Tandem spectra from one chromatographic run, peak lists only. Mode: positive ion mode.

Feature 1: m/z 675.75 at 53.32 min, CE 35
ProductMz	norm. int.
291.09	0.276
440.70	1.000
546.16	0.331
571.12	0.528
622.93	0.435
629.05	0.630
640.29	0.923
643.26	0.965
657.18	0.527
658.27	0.299

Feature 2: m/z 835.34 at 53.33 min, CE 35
ProductMz	norm. int.
578.32	0.067
703.06	0.051
753.08	0.076
781.27	0.087
789.29	0.125
798.90	0.096
817.22	1.000

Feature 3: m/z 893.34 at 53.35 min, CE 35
ProductMz	norm. int.
721.43	0.126
739.28	0.125
826.12	0.151
840.26	0.213
843.39	0.156
844.30	0.545
861.10	0.111
862.36	0.725
875.01	0.113
876.23	1.000

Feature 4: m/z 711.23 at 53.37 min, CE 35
ProductMz	norm. int.
408.70	0.534
443.06	0.511
447.71	0.555
627.13	0.436
674.45	0.568
675.32	0.535
679.42	0.411
683.09	0.563
693.29	0.770
702.60	1.000

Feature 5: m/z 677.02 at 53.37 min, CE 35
ProductMz	norm. int.
199.31	0.142
313.28	0.142
339.21	0.249
432.28	0.176
544.17	0.195
547.36	0.163
629.95	0.151
630.99	0.152
645.46	0.231
658.75	1.000

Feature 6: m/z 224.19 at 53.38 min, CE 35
ProductMz	norm. int.
182.95	0.260
206.07	0.066
207.00	1.000

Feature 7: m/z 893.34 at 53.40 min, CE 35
ProductMz	norm. int.
771.20	0.162
840.03	0.276
843.22	0.149
844.31	0.804
857.70	0.117
858.30	0.163
861.40	0.250
862.28	0.769
875.60	0.313
876.23	1.000

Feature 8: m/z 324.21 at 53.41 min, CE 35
ProductMz	norm. int.
268.11	1.000

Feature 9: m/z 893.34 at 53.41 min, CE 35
ProductMz	norm. int.
740.24	0.112
772.14	0.158
801.57	0.103
809.38	0.139
826.96	0.098
841.09	0.395
845.20	0.391
862.13	0.185
863.28	0.791
877.04	1.000

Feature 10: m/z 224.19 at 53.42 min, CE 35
ProductMz	norm. int.
182.85	0.180
206.95	1.000

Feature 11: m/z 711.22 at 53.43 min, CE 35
ProductMz	norm. int.
371.24	0.567
427.29	0.428
532.91	0.642
607.32	0.399
667.39	1.000
679.45	0.375
686.09	0.465
687.76	0.775
692.48	0.489
693.32	0.966

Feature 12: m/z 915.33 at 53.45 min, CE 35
ProductMz	norm. int.
635.28	0.043
667.32	0.057
735.32	0.068
839.23	0.096
883.25	1.000

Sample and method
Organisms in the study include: Daucus carota, Capsicum annuum, Malus pumila, Brassica oleracea var. italica
Acquired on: LTQ-FT (Thermo Fisher Scientific)
This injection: isolate: KDRI2022_SE62_KP005; organism: Brassica rapa var. pekinensis; tissue: shoot
Dataset: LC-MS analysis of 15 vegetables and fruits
